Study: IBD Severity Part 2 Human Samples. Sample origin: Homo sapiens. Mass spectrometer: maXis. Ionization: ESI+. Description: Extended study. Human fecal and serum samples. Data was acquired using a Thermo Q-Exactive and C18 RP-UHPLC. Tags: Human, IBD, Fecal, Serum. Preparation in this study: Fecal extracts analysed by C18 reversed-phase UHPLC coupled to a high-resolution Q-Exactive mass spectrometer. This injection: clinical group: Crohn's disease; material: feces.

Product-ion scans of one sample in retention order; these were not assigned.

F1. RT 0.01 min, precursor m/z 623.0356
strong (>30%): 623.0320 540.0050 477.9883
medium (5-30%): 558.0173 541.0073 475.9915 457.9798 455.9870 415.9708 413.9774 393.9696 351.9580 331.9537
weak (<5%): 289.9426

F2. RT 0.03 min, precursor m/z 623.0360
strong (>30%): 623.0311 540.0059
medium (5-30%): 558.0168 541.0079 477.9892 475.9940 457.9814 455.9864 415.9729 413.9798 393.9708 331.9522
weak (<5%): 353.9543 351.9609

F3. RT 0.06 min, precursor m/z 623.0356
strong (>30%): 623.0319 540.0065 477.9890
medium (5-30%): 558.0153 541.0066 475.9946 457.9825 455.9852 415.9720 413.9778 393.9734 331.9545
weak (<5%): 478.9875 351.9590

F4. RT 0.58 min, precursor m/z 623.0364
strong (>30%): 623.0321 540.0064 477.9889
medium (5-30%): 558.0165 541.0093 475.9928 455.9880 415.9695 413.9766 393.9721 331.9543
weak (<5%): 291.9387 289.9415

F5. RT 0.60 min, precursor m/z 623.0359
strong (>30%): 623.0325 558.0166 540.0063 477.9900
medium (5-30%): 541.0084 475.9921 457.9845 455.9885 415.9714 413.9768 393.9714 351.9618 331.9529
weak (<5%): 289.9440

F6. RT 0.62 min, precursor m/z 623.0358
strong (>30%): 623.0316 540.0056
medium (5-30%): 558.0167 541.0084 477.9883 475.9940 455.9878 415.9732 413.9762 393.9700 351.9600 331.9530
weak (<5%): 559.0210 289.9419

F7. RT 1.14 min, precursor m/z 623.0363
strong (>30%): 623.0310 540.0051 477.9899
medium (5-30%): 558.0166 541.0133 475.9939 455.9874 415.9740 413.9781 393.9706 353.9549 351.9598 331.9528
weak (<5%): 289.9440

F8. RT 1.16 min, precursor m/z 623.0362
strong (>30%): 623.0316 540.0054
medium (5-30%): 558.0179 541.0106 477.9904 475.9915 455.9869 415.9717 413.9753 393.9720 331.9563
weak (<5%): 559.0184 351.9626 125.9900

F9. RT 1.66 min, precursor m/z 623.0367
strong (>30%): 623.0326 540.0074 477.9898
medium (5-30%): 558.0161 541.0069 475.9928 457.9832 455.9876 415.9738 413.9742 393.9710 331.9523
weak (<5%): 353.9562 351.9575

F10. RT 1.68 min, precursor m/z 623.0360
strong (>30%): 623.0327 540.0063 477.9892
medium (5-30%): 558.0173 541.0073 475.9942 457.9856 455.9884 415.9728 413.9764 393.9708 331.9529
weak (<5%): 478.9949 351.9601

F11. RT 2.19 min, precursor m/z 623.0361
strong (>30%): 623.0318 540.0052
medium (5-30%): 558.0161 541.0106 477.9905 475.9931 455.9886 415.9712 413.9742 393.9698 351.9610 331.9537
weak (<5%): 478.9897 333.9474

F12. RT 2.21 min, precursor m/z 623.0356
strong (>30%): 623.0319 540.0054
medium (5-30%): 558.0166 541.0074 477.9898 475.9942 457.9845 455.9877 415.9732 413.9773 393.9698 351.9591 331.9523
weak (<5%): 559.0228

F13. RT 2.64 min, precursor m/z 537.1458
strong (>30%): 371.0771 241.0382 223.0281 205.0169
medium (5-30%): 389.0900 372.0806 259.0495 242.0362 224.0310 206.0167
weak (<5%): 371.4282 211.0338 193.0987

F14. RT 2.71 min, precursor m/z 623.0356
strong (>30%): 623.0323 540.0063
medium (5-30%): 558.0143 541.0059 477.9903 475.9933 455.9871 415.9732 413.9807 393.9717 351.9620 331.9530

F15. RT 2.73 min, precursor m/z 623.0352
strong (>30%): 623.0325 540.0054 477.9894
medium (5-30%): 558.0175 541.0083 475.9933 455.9877 415.9716 413.9770 393.9711 331.9525 289.9424
weak (<5%): 373.9607 351.9538

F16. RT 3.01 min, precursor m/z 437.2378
strong (>30%): 437.2346
medium (5-30%): 120.0788
weak (<5%): 328.0309 270.0070 242.0515 232.1042 220.1404 206.0690 130.0666 116.0726 112.0747 99.0595 86.0950

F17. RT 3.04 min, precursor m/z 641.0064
strong (>30%): 639.1976 602.0231 245.0715 213.1188
medium (5-30%): 641.0049 487.5950 347.1189 300.1853

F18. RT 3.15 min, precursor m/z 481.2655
strong (>30%): 481.2603
medium (5-30%): 464.2784 329.0831 316.1459 227.0983 220.0262 136.0753 129.0995 120.0784 112.0871 110.0722 86.0953 84.0797 70.0642

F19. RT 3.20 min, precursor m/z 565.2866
strong (>30%): 565.2828
medium (5-30%): 293.0515
weak (<5%): 536.6799 440.4591 439.0879 349.1385 186.0897 171.0709 130.0505

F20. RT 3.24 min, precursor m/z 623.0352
strong (>30%): 623.0315 540.0070 477.9879
medium (5-30%): 558.0171 541.0108 475.9937 455.9870 415.9735 413.9768 393.9693 351.9586 331.9536 125.9910
weak (<5%): 457.9828

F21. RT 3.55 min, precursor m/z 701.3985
strong (>30%): 701.3931 644.0080
medium (5-30%): 579.2224 535.4085 506.0724 231.0785
weak (<5%): 641.7255 304.0179

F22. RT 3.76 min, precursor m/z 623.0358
strong (>30%): 623.0316 540.0051 477.9893
medium (5-30%): 558.0167 541.0074 475.9953 457.9836 455.9867 415.9715 413.9785 393.9705 351.9600 331.9516 289.9425

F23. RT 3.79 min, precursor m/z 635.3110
strong (>30%): 343.1666
medium (5-30%): 635.3110 633.3361 519.0076 510.2185 478.5854 466.2364 344.1717 329.1455 233.1656 139.0379 110.0710
weak (<5%): 467.2329 315.1582

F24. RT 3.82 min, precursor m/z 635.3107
strong (>30%): 343.1667
medium (5-30%): 635.3080 633.3358 510.2269 508.2165 467.2377 345.1686 344.1680 326.1773 110.0715
weak (<5%): 495.2892 194.1183

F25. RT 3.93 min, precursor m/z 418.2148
strong (>30%): 294.1351
medium (5-30%): 295.1400 235.1229 120.0827
weak (<5%): 107.0674

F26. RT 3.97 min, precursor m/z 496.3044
strong (>30%): 184.0725
medium (5-30%): 449.2797 346.9633 312.9019 225.1433 225.0067 195.1086 167.9996 166.0836 166.0592 124.9975 104.1049 86.0957

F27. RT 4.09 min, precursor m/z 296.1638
strong (>30%): 285.1608 125.0811 124.0743 110.0593
medium (5-30%): 283.1429 271.1411 270.1341 212.1310 211.1247 180.1016 164.0703 136.0744 126.0877 96.0789

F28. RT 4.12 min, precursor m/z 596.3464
strong (>30%): 593.3315 345.1732 344.1716 343.1650
medium (5-30%): 594.3359 470.2592 469.2543 468.2478

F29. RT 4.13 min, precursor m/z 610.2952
strong (>30%): 592.3230 591.3167 490.2321 365.1480
medium (5-30%): 594.3420 593.3435 569.3069 506.2055 491.2274 489.2274 366.1488 344.1713 343.1657 325.1558

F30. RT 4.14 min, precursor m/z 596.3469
strong (>30%): 345.1731 344.1711 343.1647
medium (5-30%): 594.3351 593.3303 470.2603 469.2538 468.2479
weak (<5%): 346.1772

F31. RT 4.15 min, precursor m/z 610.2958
strong (>30%): 591.3156 490.2312 365.1472
medium (5-30%): 607.3097 593.3339 592.3129 591.4510 570.3165 569.3109 491.2399 489.2152 466.2348 343.1648 300.9160

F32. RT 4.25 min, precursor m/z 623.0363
strong (>30%): 623.0319 540.0060 477.9900
medium (5-30%): 558.0177 541.0083 475.9934 464.2159 457.9810 455.9862 415.9707 413.9757 393.9696 373.1785 125.9914

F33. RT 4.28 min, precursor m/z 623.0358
strong (>30%): 623.0312 558.0175 540.0070
medium (5-30%): 541.0055 477.9898 475.9927 464.2213 455.9874 415.9729 413.9772 393.9705 373.1762 351.9561 331.9547

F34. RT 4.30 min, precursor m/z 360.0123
strong (>30%): 234.1122
medium (5-30%): 235.1157 206.1168 192.0999 174.0922

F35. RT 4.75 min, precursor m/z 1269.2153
strong (>30%): 1269.2080
weak (<5%): 1267.4811 1266.2017 1265.8721 1259.8362 1251.8547 1247.0516 1042.4169 645.0139 644.0139

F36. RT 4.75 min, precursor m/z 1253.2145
strong (>30%): 1253.2096 1250.8644 1250.5338 1250.1960 1249.8658 1249.5332
medium (5-30%): 1251.5302 1251.1987 1250.7386
weak (<5%): 1250.3887 1250.0605 1101.8824 922.2318

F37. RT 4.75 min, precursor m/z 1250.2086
strong (>30%): 1250.2018
medium (5-30%): 1247.8943 1246.8623 1239.5486 644.0088
weak (<5%): 1216.8313 1050.1411

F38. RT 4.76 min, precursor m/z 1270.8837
strong (>30%): 1269.2119 1268.8718 1268.5366
medium (5-30%): 1270.8861 1268.7415

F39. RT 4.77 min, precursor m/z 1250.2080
strong (>30%): 1250.2008
weak (<5%): 1248.6472 1248.5205 1248.1978 1247.8545 1247.7756 1247.6138 1247.5024 1247.1777 1246.8405 1246.5334 1245.8672 1243.8760 595.6033

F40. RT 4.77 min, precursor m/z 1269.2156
strong (>30%): 1269.2168
medium (5-30%): 1266.8604 1266.5208 1265.8864 1265.5217 1247.0382 645.0151 644.0234
weak (<5%): 710.2456

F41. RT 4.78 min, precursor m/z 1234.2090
strong (>30%): 1234.2039
weak (<5%): 1220.8138 1137.1843 879.2555

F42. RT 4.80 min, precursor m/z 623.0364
strong (>30%): 623.0320 540.0051
medium (5-30%): 558.0172 541.0096 477.9876 475.9925 455.9897 415.9742 413.9784 393.9681 351.9590 331.9565

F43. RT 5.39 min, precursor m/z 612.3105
strong (>30%): 325.1514 313.1524 202.0838
medium (5-30%): 490.2301 446.2437 326.1503 314.1540 184.0698 146.0573
weak (<5%): 281.1569

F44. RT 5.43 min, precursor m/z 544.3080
strong (>30%): 162.1110
medium (5-30%): 541.3085 485.2400 421.1228 383.1977 341.1901 163.1166 144.1017

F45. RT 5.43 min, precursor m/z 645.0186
strong (>30%): 645.0137 621.9969 520.2388 188.1021 124.0819
medium (5-30%): 520.7546 506.7974

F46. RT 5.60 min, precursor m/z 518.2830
strong (>30%): 449.2565 431.2466 413.2354
medium (5-30%): 491.3034 468.2630 467.2699 465.2515 450.2624 448.2457 432.2435 431.1960 414.2354 395.2289 262.2584

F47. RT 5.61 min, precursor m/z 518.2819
strong (>30%): 467.2656 449.2578 431.2472 413.2366
medium (5-30%): 495.2694 468.2681 450.2571 447.2449 433.2524 432.2508 415.2344 414.2393 395.2257 262.2555

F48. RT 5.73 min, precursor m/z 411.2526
strong (>30%): 411.2503
weak (<5%): 372.0031 293.0653 201.1608 173.1344 159.1126 157.1008 145.1006 135.1164

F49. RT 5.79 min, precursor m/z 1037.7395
strong (>30%): 561.3464
medium (5-30%): 580.3655 579.3583 563.3444 562.3422 557.3439

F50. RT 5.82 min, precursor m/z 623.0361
strong (>30%): 623.0316 558.0159 540.0066 477.9885
medium (5-30%): 541.0104 475.9919 455.9859 415.9727 413.9731 393.9687 331.9505 289.9415
weak (<5%): 395.9651 351.9601

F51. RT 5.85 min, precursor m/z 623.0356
strong (>30%): 623.0303 558.0169 540.0048 477.9875
medium (5-30%): 541.0079 475.9942 457.9839 455.9872 415.9703 413.9754 393.9695 331.9518
weak (<5%): 329.9625 289.9427

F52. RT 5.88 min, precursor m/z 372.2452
strong (>30%): 372.2433
medium (5-30%): 357.2148 356.2116 243.9353
weak (<5%): 355.9432 247.9303 147.1133

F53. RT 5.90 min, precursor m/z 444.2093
strong (>30%): 411.2053 375.1849 357.1736
medium (5-30%): 429.2146 422.2277 421.1906 412.2112 393.1936 385.1697 376.1899 359.1830 358.1758 339.1653 84.9584

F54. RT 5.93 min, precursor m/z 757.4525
strong (>30%): 712.4208 711.4139 693.4067
medium (5-30%): 713.4192 695.4156 694.4093 676.4004 675.3929 411.2046

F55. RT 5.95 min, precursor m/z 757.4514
strong (>30%): 712.4174 711.4182 693.4088
medium (5-30%): 740.3098 713.4096 695.4050 694.4044 676.3920 675.3949 434.2251 411.2118 357.1678

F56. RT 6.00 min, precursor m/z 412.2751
strong (>30%): 358.2791 357.2778
medium (5-30%): 373.2730 355.2580 339.2652 321.2618 275.2028 247.1649 243.2100 215.1853 201.1608 195.1400 189.1610 109.1016

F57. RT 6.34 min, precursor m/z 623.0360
strong (>30%): 623.0322 540.0057
medium (5-30%): 558.0148 541.0063 477.9886 475.9948 455.9865 415.9696 413.9750 393.9724 331.9526
weak (<5%): 478.9974 351.9613 125.9906

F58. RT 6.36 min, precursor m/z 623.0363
strong (>30%): 623.0320 540.0058
medium (5-30%): 558.0174 541.0073 477.9880 475.9955 457.9849 455.9865 415.9726 413.9741 393.9699 331.9534
weak (<5%): 353.9532 351.9565

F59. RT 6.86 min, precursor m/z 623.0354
strong (>30%): 623.0312 540.0063
medium (5-30%): 559.0211 558.0162 541.0065 478.9857 477.9872 475.9926 455.9854 415.9698 413.9778 393.9691 351.9573 331.9547

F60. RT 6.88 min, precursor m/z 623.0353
strong (>30%): 623.0309 540.0060
medium (5-30%): 558.0172 541.0095 477.9900 475.9932 455.9916 415.9735 413.9787 393.9709 351.9580 331.9491
weak (<5%): 478.9891 353.9550
